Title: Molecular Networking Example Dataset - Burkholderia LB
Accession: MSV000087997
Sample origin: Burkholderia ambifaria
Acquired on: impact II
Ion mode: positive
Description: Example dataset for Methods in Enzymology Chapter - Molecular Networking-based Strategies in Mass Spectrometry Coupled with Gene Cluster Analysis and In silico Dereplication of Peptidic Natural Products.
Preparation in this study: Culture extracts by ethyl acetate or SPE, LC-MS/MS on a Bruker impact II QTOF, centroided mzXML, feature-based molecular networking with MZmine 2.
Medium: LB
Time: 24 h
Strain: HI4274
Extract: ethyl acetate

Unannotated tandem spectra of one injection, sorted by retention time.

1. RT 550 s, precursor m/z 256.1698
Mass,int
144.080,34
184.076,360
198.092,103
256.169,999

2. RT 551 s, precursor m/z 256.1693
Mass,int
144.080,55
173.083,277
184.076,522
198.092,191
256.170,999

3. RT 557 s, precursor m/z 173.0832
Mass,int
91.055,25
118.066,43
130.065,194
144.081,908
173.084,999

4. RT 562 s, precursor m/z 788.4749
Mass,int
278.152,999
279.155,173
296.163,34
533.314,158

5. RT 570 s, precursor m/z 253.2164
Mass,int
130.065,37
144.081,177
173.084,999
174.091,32
184.076,245
186.092,108
198.092,186
200.108,36
212.107,55

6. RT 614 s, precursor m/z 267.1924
Mass,int
144.081,102
159.067,999
173.083,745
184.075,274
186.091,147
198.091,220
200.107,65

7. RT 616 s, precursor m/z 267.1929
Mass,int
119.049,75
159.067,999
173.083,380
186.091,111
198.091,165

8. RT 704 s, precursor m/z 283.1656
Mass,int
144.082,99
173.083,999
186.092,148
198.091,80

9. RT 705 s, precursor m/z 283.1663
Mass,int
144.080,111
173.084,999
186.091,156
198.092,86

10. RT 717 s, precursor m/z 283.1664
Mass,int
144.081,80
173.083,999
184.076,138
198.091,100
283.166,786

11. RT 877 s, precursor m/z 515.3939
Mass,int
83.085,43
95.086,59
112.028,418
231.143,442
295.194,228
350.258,999
515.395,362

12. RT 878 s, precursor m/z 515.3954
Mass,int
71.085,27
85.101,45
112.028,238
131.001,121
231.143,390
295.195,204
313.204,129
331.218,50
350.257,999
387.242,167
515.395,345

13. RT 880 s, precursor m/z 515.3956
Mass,int
71.085,22
85.101,47
112.028,194
131.001,130
223.049,213
231.143,344
240.148,33
295.194,192
313.205,113
350.257,999
387.242,160
515.396,325

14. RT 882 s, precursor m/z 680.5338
Mass,int
231.142,136
350.257,797
353.266,999
387.241,31
515.395,309

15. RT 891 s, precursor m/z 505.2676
Mass,int
81.070,26
124.112,227
136.052,999
138.050,160
505.269,380

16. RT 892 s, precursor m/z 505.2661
Mass,int
124.112,240
136.052,999
138.050,161
218.131,35
505.268,402

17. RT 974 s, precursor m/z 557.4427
Mass,int
71.086,55
112.028,315
245.158,799
323.226,227
341.237,192
378.288,999
557.442,829

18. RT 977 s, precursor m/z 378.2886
Mass,int
85.101,73
112.028,285
131.001,412
223.049,154
323.225,339
341.236,235
359.247,112
378.289,999

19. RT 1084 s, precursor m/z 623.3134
Mass,int
159.080,84
205.041,49
215.143,149
223.052,999
241.062,112
271.205,219
279.115,471
297.125,104
335.177,156
453.123,151
509.187,207
565.247,280
621.310,680

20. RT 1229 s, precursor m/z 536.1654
Mass,int
73.047,299
147.066,534
149.045,353
207.032,75
221.084,132
225.044,67
265.019,53
281.051,999
299.062,488
326.966,154
341.018,70
344.977,93
359.030,39
415.037,60
503.107,204
519.139,126
536.166,110
